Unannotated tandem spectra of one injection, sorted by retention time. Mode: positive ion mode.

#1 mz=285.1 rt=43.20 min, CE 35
123.1 5
145.0 21
159.0 13
163.1 33
165.1 6
167.0 100
168.1 7
179.0 4
201.3 4
211.1 8
229.1 98
230.2 8
239.1 10
257.1 74
258.2 9
267.2 33
268.1 5
270.2 5

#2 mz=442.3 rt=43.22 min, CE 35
351.2 37
407.1 100
425.2 12

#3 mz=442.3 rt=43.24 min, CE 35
351.1 33
407.1 100
425.0 18

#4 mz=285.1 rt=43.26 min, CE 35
123.1 4
145.1 23
159.2 15
163.1 28
167.0 96
168.0 5
179.1 5
201.1 4
211.1 7
229.1 100
230.2 11
239.1 9
253.3 3
257.0 61
258.2 6
267.0 32
268.0 3
270.2 7

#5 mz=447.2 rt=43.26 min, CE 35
379.2 5
391.2 100
429.2 18

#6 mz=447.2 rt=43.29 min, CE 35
379.2 3
391.3 100
429.3 26

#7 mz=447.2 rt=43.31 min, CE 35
379.1 5
391.2 100
429.3 45

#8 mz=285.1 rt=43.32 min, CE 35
145.0 22
159.0 11
163.1 29
167.1 98
168.1 11
187.1 5
201.1 5
211.1 11
229.1 100
230.1 15
239.1 12
241.2 5
253.2 6
257.1 74
258.2 6
267.1 41
268.2 5
270.1 7

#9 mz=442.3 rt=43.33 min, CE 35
351.1 24
407.1 100
425.1 4

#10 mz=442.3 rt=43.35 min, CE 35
351.2 26
407.1 100

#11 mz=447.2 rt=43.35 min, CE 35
379.2 6
391.2 100
392.4 4
405.4 5
429.3 73

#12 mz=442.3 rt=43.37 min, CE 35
351.1 26
407.1 100

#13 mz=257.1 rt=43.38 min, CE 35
103.1 5
131.1 80
147.2 3
151.0 4
153.0 100
173.1 23
179.0 10
215.1 19

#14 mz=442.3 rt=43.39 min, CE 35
351.1 27
407.1 100
424.2 4

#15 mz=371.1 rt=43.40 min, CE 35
177.2 7
221.1 4
315.1 100

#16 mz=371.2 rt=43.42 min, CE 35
177.1 7
221.1 4
315.1 100

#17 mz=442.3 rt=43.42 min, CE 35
351.1 27
407.1 100
424.2 14

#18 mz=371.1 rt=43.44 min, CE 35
177.2 8
221.2 4
315.1 100

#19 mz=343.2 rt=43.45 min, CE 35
287.1 100

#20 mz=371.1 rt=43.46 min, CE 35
177.1 7
221.2 4
315.1 100

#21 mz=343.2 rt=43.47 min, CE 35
287.1 100

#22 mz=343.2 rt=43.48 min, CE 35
287.1 100

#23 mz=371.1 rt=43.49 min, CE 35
177.1 7
221.1 4
315.1 100

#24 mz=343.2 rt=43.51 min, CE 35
287.1 100

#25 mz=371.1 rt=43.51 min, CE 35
177.1 8
221.2 4
315.1 100

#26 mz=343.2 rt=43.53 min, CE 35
287.2 100

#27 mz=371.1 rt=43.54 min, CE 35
177.1 8
221.2 4
315.1 100

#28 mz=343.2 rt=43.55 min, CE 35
287.1 100

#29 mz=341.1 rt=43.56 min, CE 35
153.1 7
179.0 46
189.2 5
215.1 7
221.2 4
267.1 45
285.1 100
299.1 5

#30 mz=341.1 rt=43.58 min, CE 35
153.1 9
179.1 46
189.2 5
215.1 8
221.1 4
267.1 46
285.1 100
299.1 5

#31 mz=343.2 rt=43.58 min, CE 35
269.1 3
286.4 12
287.1 100

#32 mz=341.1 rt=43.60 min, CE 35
153.0 9
179.0 47
189.2 4
215.1 8
221.1 4
267.1 46
285.1 100
299.2 5

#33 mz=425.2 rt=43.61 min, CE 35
295.2 7
309.2 11
357.2 6
365.2 100
369.1 20
379.2 21
383.3 4
407.2 29
410.2 3

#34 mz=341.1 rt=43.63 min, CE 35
153.0 8
179.0 50
189.2 5
215.2 8
221.1 5
249.1 3
267.1 47
285.1 100
299.2 6

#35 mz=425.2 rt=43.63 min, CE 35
219.2 6
220.6 3
221.3 4
295.1 7
309.2 12
326.8 4
349.3 4
351.2 6
355.0 5
357.1 15
365.3 100
369.2 41
379.1 68
383.5 6
397.1 4
407.3 40
408.3 4

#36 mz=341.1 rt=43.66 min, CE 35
153.1 9
179.0 50
189.2 5
215.1 9
221.1 4
267.1 52
285.1 100
299.2 5

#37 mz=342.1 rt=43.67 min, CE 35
153.1 7
154.1 3
179.1 38
180.1 27
190.2 5
215.1 5
216.2 6
222.1 4
250.2 3
267.1 16
268.1 50
285.1 32
286.1 100
300.2 6

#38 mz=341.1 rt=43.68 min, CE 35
153.1 8
179.1 48
189.2 4
215.2 8
221.1 4
267.1 47
285.1 100
299.1 6

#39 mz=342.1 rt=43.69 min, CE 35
153.0 11
154.1 3
179.0 46
180.1 26
189.2 5
190.2 4
215.1 9
216.2 7
250.1 3
267.1 27
268.1 49
285.1 54
286.1 100
299.1 5
300.2 7

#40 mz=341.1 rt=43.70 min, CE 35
153.0 7
179.1 46
189.1 5
215.1 7
221.2 4
267.1 44
285.1 100
299.2 7

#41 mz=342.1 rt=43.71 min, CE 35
153.1 7
154.1 3
179.1 33
180.1 27
190.2 3
215.1 4
216.2 6
222.2 4
267.1 13
268.2 49
285.1 27
286.1 100
300.1 8

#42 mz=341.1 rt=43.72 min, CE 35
153.0 8
179.0 47
189.2 4
215.2 6
221.2 4
267.1 44
285.1 100
299.1 9
323.2 4

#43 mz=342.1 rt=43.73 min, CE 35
153.0 8
154.2 3
179.1 31
180.2 25
190.2 4
215.2 4
216.2 6
222.1 4
250.1 3
267.1 14
268.1 47
285.1 35
286.1 100
299.1 4
300.2 12
324.1 7

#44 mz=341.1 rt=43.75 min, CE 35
153.0 7
179.1 47
189.1 4
215.2 8
221.1 4
267.1 46
285.1 100
299.1 14
323.2 7

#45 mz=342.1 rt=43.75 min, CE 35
153.1 9
179.1 39
180.1 25
189.2 3
190.2 3
215.1 7
216.2 6
267.1 21
268.1 44
285.1 52
286.1 100
299.1 10
300.1 17
323.2 4
324.2 9

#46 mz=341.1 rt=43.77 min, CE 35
153.1 7
179.0 43
189.2 4
215.1 8
221.1 4
267.0 41
285.1 100
299.2 19
323.2 11

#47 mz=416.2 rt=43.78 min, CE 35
357.1 9
381.2 100
399.1 99

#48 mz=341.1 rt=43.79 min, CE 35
153.1 6
179.1 37
189.1 4
215.1 6
221.2 4
267.1 38
285.1 100
299.2 22
323.2 13

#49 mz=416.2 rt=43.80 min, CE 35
357.2 8
381.2 100
399.1 99

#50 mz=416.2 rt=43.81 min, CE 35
357.2 9
381.2 100
399.1 100

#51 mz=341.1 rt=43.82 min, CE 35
153.0 6
179.1 35
189.2 4
215.2 6
221.1 3
243.2 3
267.2 36
273.1 4
285.1 100
299.2 26
323.2 17

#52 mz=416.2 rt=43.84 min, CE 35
357.1 9
381.2 94
399.1 100

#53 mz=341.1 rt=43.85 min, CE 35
153.0 6
179.1 35
189.2 4
215.2 6
221.1 4
267.1 34
269.1 7
273.1 4
285.1 100
299.2 23
323.2 38

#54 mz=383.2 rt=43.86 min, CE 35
205.2 4
271.1 19
327.1 100

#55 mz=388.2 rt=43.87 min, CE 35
371.1 100

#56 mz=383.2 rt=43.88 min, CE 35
191.2 3
205.2 4
271.2 20
327.2 100

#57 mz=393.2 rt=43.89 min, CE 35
171.1 4
185.2 5
189.2 4
201.2 4
203.2 51
217.1 22
305.1 10
319.1 11
325.2 4
337.2 100
361.2 14
375.3 12

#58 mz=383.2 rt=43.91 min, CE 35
205.2 4
271.1 20
315.3 3
327.2 100

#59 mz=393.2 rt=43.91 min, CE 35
171.0 4
185.1 5
189.1 5
201.1 5
203.1 56
217.1 24
305.2 11
319.2 11
337.2 100
343.2 3
361.2 15
375.2 14

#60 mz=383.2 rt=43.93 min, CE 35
191.1 3
205.2 4
271.1 19
315.2 4
327.2 100

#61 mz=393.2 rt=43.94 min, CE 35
171.2 4
185.1 4
189.2 5
201.1 4
203.1 50
217.2 20
305.2 10
319.2 11
322.2 3
337.1 100
343.2 4
361.2 13
375.2 12

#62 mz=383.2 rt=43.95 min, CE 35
205.2 3
271.2 19
315.2 3
327.2 100

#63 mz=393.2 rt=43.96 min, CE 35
171.1 4
185.2 5
189.2 4
201.1 4
203.1 52
217.2 23
305.1 10
319.1 11
322.3 3
337.2 100
343.3 3
361.2 15
375.2 12

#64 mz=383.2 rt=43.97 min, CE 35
205.1 4
271.1 20
327.1 100

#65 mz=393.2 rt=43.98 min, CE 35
171.1 4
185.2 4
189.1 5
201.1 4
203.1 55
217.1 23
305.2 9
319.2 11
322.2 3
325.2 3
337.2 100
343.2 3
361.2 15
375.3 14

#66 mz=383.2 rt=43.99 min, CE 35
191.1 3
205.1 3
271.2 20
315.1 3
327.2 100

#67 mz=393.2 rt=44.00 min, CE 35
171.1 4
185.2 4
189.1 5
201.2 4
203.1 54
217.1 24
305.2 10
319.2 12
322.1 3
325.3 3
337.2 100
343.2 3
361.2 14
375.2 13

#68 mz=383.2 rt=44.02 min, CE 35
205.1 4
271.1 18
315.2 3
327.2 100

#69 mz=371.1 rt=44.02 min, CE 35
179.0 100
255.2 13
273.2 5
297.1 7
311.2 8
315.1 31
329.2 9
353.2 8

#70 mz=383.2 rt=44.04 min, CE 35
191.1 3
205.2 4
271.1 19
327.2 100

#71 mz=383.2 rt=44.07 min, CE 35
191.2 3
205.1 4
271.1 19
327.1 100

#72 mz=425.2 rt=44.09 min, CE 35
221.2 29
351.1 9
369.1 63
407.1 100

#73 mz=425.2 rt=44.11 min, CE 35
221.1 29
351.1 8
369.1 62
407.2 100

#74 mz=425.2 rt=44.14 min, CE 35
221.1 30
351.2 8
369.1 62
407.2 100

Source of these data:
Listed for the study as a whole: Glycyrrhiza glabra, Glycyrrhiza pallidiflora, Glycyrrhiza uralensis
Acquired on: LTQ-FT (Thermo Fisher Scientific)
This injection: tissue: leaf; isolate: KDRI2022_SE34_GG0001; organism: Glycyrrhiza glabra
Study: Comparison of leaf metabolits among Glycyrrhiza species
Accession: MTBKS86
